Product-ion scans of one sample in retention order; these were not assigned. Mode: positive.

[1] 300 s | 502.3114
mz,intensity
88.1133,42
100.1173,5
102.1299,5
359.2051,16
414.2688,21
439.3786,61
485.3324,11
485.3509,6
502.3103,100

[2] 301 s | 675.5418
mz,intensity
184.0727,45
657.5203,1
675.5372,100

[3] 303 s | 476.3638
mz,intensity
86.0993,51
88.1133,31
100.1131,33
113.0632,15
177.1102,25
201.1114,34
239.1505,29
251.0548,23
252.0358,15
295.1043,33
296.1933,16
310.1462,33
363.1656,63
393.1950,38
393.2277,91
416.3036,39
420.2322,49
441.3147,60
459.2436,20
459.2643,100
459.2835,68
459.3002,71

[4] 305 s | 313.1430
mz,intensity
65.0437,4
91.0551,74
121.0260,4
149.0227,100
205.0851,29
221.1711,3
239.0716,4
296.1954,3
313.1412,64

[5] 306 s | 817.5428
mz,intensity
163.1111,6
179.1056,2
219.1741,18
470.2239,6
526.2863,6
564.3390,2
576.2675,15
632.3297,27
688.3887,64
744.4525,20
800.5136,10
817.5400,100

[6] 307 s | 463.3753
mz,intensity
109.0993,2
137.0614,2
167.0766,1
168.0738,2
207.1300,2
342.0177,5
403.2209,14
403.3530,7
428.3676,8
430.0873,13
445.3441,4
445.3810,13
446.3646,17
446.4081,4
463.3700,100

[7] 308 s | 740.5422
mz,intensity
88.1126,34
184.0714,100
350.3404,39
681.4348,23
681.4570,7

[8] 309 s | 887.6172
mz,intensity
88.1136,11
133.0868,1
271.0182,6
277.2114,2
413.2586,1
491.2897,3
601.4710,1
603.4044,44
615.3966,1
626.5176,2
627.5007,2
627.5355,2
786.5521,3
800.5670,6
802.4974,4
805.5469,2
827.3524,2
870.6641,28
887.6229,100

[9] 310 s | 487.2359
mz,intensity
97.0765,3
147.0206,10
165.0298,4
210.9904,4
305.0316,9
361.0919,8
417.1566,100
487.2343,50

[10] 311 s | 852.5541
mz,intensity
184.0724,5
575.5007,100
835.5321,15
852.5468,55

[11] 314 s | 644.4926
mz,intensity
89.0610,3
133.0871,4
177.1107,2
221.1338,1
265.1653,2
282.0466,1
355.0686,1
356.0682,1
357.0654,2
371.1162,1
371.2247,1
373.1059,2
415.2582,1
459.2808,25
481.4242,1
585.3825,1
609.5046,2
614.3714,1
627.4266,1
642.4216,1
642.4627,1
644.4891,100

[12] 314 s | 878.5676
mz,intensity
601.5146,100
861.5429,13
878.5666,19

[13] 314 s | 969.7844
mz,intensity
175.1319,6
233.1735,5
291.2167,4
349.2573,3
657.4740,91
952.7573,26
969.7888,100

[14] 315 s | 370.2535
mz,intensity
86.1027,2
88.1151,7
97.0997,1
118.9236,1
133.1022,4
147.1163,4
162.9436,21
190.1631,5
198.1220,5
222.0210,15
262.2501,11
262.2620,6
283.1767,1
307.3330,6
325.3224,12
335.2153,12
353.2565,6
353.3382,6
353.3505,2
361.2496,15
361.2730,3
370.2544,100

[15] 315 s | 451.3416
mz,intensity
59.0642,20
60.0657,7
60.0836,6
88.1144,5
102.1301,9
149.0190,5
352.3581,79
364.1829,4
451.3443,100

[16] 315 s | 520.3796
mz,intensity
88.1138,26
100.1136,6
104.1081,4
108.0507,7
121.1053,5
124.9950,5
129.1074,4
129.1400,3
130.1593,5
147.1141,12
152.0385,14
161.1305,7
184.0734,12
189.1617,3
231.2127,4
243.2122,6
273.2494,3
369.3506,100
520.3800,42

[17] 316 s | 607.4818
mz,intensity
59.0642,5
88.1126,19
100.1101,1
152.0375,4
487.3083,22
547.3287,7
547.5121,5
607.4753,100

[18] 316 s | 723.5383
mz,intensity
540.4715,18
664.4630,27
723.5358,100

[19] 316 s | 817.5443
mz,intensity
163.1116,3
217.1574,23
219.1732,97
260.1636,9
346.1751,29
564.3401,98
632.3271,31
688.3911,37
744.4515,20
782.5047,39
817.5418,100

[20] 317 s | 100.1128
mz,intensity
53.0418,5
55.0576,100
58.0675,3
83.0873,76
100.1137,76

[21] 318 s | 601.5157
mz,intensity
59.0615,1
81.0760,2
89.0625,4
90.0627,1
109.1018,1
121.1058,1
133.0829,3
133.0953,1
137.0590,2
177.1035,1
177.1153,1
178.1085,1
371.2363,1
372.2227,5
415.2522,13
416.2641,12
527.4484,2
557.4449,1
601.5136,100

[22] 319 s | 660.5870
mz,intensity
199.0197,7
200.0243,3
270.3144,100
660.5806,8

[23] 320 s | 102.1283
mz,intensity
58.0684,2
60.0477,55
60.0845,34
102.1290,100

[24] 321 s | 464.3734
mz,intensity
71.0899,6
74.0976,43
88.1118,8
141.1588,6
149.0216,12
163.1093,4
165.0886,11
171.1338,3
289.1813,3
402.2945,4
404.3171,21
429.0805,3
429.3686,100
446.3498,4
447.1090,8
447.3435,67
447.4209,4
462.8644,4
464.3746,67

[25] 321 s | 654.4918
mz,intensity
119.0856,5
461.4322,100
485.4324,6
601.4413,13
637.3072,6
637.4606,7
654.4831,32

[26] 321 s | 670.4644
mz,intensity
119.0858,23
385.2933,3
519.3621,6
533.3552,4
653.4365,100
670.4629,45

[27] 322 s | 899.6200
mz,intensity
83.0964,1
100.1114,3
431.1772,1
453.3333,2
481.1960,2
574.2374,2
630.3073,2
639.5364,2
719.2934,1
728.5288,1
780.5543,1
812.6063,1
814.4963,2
839.4227,1
839.4431,1
839.4779,1
841.5894,1
868.4434,1
882.5630,1
882.5903,3
896.7712,1
899.6157,100

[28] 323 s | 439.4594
mz,intensity
74.0994,5
88.1135,100
100.1129,21
149.0209,3
239.1510,8
240.1568,6
352.3534,22
421.3935,6
422.2645,4
422.3581,14
439.4587,85

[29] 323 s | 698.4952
mz,intensity
119.0856,10
385.2933,2
413.3236,1
519.3669,2
533.3802,1
653.4348,28
698.4928,100

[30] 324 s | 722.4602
mz,intensity
102.1283,100
184.0720,29
621.3286,8
621.3598,3
622.3436,5
623.3384,27
623.3574,10
687.4633,7

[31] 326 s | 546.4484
mz,intensity
83.0867,6
100.1131,100
487.2796,4

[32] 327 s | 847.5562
mz,intensity
163.1141,3
184.0720,3
219.1745,11
394.1941,2
400.4146,4
401.4106,2
552.3392,20
574.2430,3
574.2750,3
606.2690,3
686.3733,5
718.4085,2
770.5028,17
770.5395,2
774.4608,6
787.5236,9
789.5352,2
798.4948,3
830.4937,3
830.5239,14
830.5500,6
847.5497,100

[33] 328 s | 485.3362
mz,intensity
59.0626,4
467.3465,1
467.3597,1
485.3359,100

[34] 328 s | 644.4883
mz,intensity
89.0591,1
133.0845,4
175.0934,1
177.1139,5
265.1709,2
309.1875,2
369.3507,3
371.2057,1
459.2826,13
495.4462,3
585.4052,3
627.4515,1
627.5010,3
644.4891,100

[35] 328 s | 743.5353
mz,intensity
184.0732,100
185.0742,10
352.3569,16
353.2243,6
353.3678,12
413.2625,5
560.4958,62
575.4912,9
623.4276,5
684.4814,81
741.1850,4

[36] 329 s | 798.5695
mz,intensity
113.1330,3
149.0226,23
167.0323,7
184.0726,19
261.1491,4
279.1589,9
391.2827,100
408.3111,4
739.4794,8

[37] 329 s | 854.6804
mz,intensity
85.1043,3
149.0244,14
167.0319,3
184.0735,41
279.1575,6
391.2823,100
408.3143,6
429.3704,22
447.3495,41
502.3315,6
577.5172,93
591.3725,7
767.4930,7
767.5312,9
767.5665,9
837.5390,18
854.6872,13

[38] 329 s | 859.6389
mz,intensity
413.2640,100
469.3297,18
469.3606,10
859.6294,49

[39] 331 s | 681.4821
mz,intensity
219.1751,100
279.1169,4
509.1856,12
565.2373,10
565.2632,5
621.3071,56
621.3464,6
664.4661,20

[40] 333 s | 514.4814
mz,intensity
88.0773,3
88.1132,84
100.1122,11
119.0875,6
135.0784,3
329.2024,4
413.2681,15
415.2088,11
484.2399,6
497.4133,8
497.4370,5
497.4731,3
514.4764,100

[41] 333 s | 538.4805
mz,intensity
59.0589,1
59.0655,3
88.1128,31
165.0882,1
173.1212,1
177.0825,1
283.2600,4
451.3729,23
538.4786,100

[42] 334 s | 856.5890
mz,intensity
184.0713,25
185.0753,4
391.2878,4
449.3515,3
577.5117,22
578.5171,34
579.5222,100
633.4177,8
671.4515,5
752.5031,13
754.5230,9
755.5044,4
755.5424,35
761.4761,4
777.5126,4
797.5101,12
812.4741,7
839.5443,35

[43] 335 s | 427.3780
mz,intensity
71.0872,7
121.1005,9
139.1127,12
165.0950,10
185.1178,100
197.0849,3
203.1248,10
297.2324,17
315.2509,19
368.1438,5
427.3728,100

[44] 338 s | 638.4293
mz,intensity
88.1134,27
335.1766,1
453.1192,3
509.1821,9
565.2443,6
621.3065,43
638.4300,100

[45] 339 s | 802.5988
mz,intensity
203.1423,8
204.1459,3
219.1729,100
220.1757,70
729.4610,12
785.5213,46
799.9865,3

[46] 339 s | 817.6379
mz,intensity
184.0721,12
730.5309,100
817.6368,5

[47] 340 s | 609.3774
mz,intensity
59.0648,10
87.1028,1
102.1297,2
184.0706,1
446.3691,1
489.2488,2
522.3546,2
549.3948,2
560.4297,2
607.4376,3
609.3748,100

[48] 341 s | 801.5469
mz,intensity
203.1431,11
219.1736,100
220.0276,3
220.1441,6
672.3939,3
728.4589,13
784.5186,44
798.9889,3
801.5452,58

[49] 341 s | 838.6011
mz,intensity
184.0737,11
780.5483,100
838.5977,25

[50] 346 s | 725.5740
mz,intensity
542.4872,57
666.4792,100

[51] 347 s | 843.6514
mz,intensity
184.0729,13
756.5472,100
785.5740,7

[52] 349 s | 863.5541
mz,intensity
521.5118,3
603.5298,100
780.5463,23
803.5461,4
805.5400,4
805.5657,6
845.6191,3
863.5570,44

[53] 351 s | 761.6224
mz,intensity
184.0727,25
703.5681,100

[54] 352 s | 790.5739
mz,intensity
146.9817,5
184.0728,38
585.4838,8
607.4660,91
649.5023,7
703.5695,33
731.4564,100
756.5524,12
757.5483,8
780.5478,14
781.5524,14
782.5624,14
783.5627,12

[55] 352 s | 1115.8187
mz,intensity
542.4789,4
666.4573,3
666.4849,9
709.5912,3
725.5507,72
726.5519,25
790.5353,4
802.5026,3
802.5303,12
803.5305,4
804.5598,6
806.5353,4
806.5704,12
807.5631,7
828.5266,13
829.5358,3
829.5730,3
829.5977,5
830.5388,4
1055.6147,4
1084.8146,8
1115.8190,100

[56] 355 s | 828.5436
mz,intensity
146.9818,1
184.0737,1
623.5013,1
645.4819,15
769.4745,15
770.5553,2
828.5460,100

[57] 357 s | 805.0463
mz,intensity
146.9814,10
184.0729,7
465.2358,4
599.4976,18
621.4798,100
622.4849,12
745.4725,92
746.4732,14
746.5618,6
782.5576,4
805.0383,23

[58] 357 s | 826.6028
mz,intensity
184.0726,24
643.4612,3
766.5296,4
767.4499,3
768.5477,100
808.5847,4

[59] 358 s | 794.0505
mz,intensity
184.0723,76
502.3193,17
503.3194,10
604.5291,12
621.4778,10
622.4960,7
706.5389,11
734.4733,13
735.4427,5
745.4587,10
745.4841,6
746.4857,12
758.5546,5
766.5300,10
778.5320,9
779.5200,16
781.5503,5
782.4864,5
782.5632,100
783.5035,9
783.5686,75
794.0505,88

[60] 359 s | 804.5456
mz,intensity
146.9814,2
184.0725,1
465.2332,1
599.4988,4
621.4796,15
745.4703,20
746.5567,1
801.9755,1
804.5425,100

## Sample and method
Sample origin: Rattus norvegicus
Sample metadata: strain: low capacity runner (LCR); sex: Male; material: plasma; time: 14 week of age; method: RP LC-QTOF; treatment: untrained control
Project: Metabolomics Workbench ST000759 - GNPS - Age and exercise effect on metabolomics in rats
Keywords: Metabolomics Workbench, ST000759, MS analysis
Accession: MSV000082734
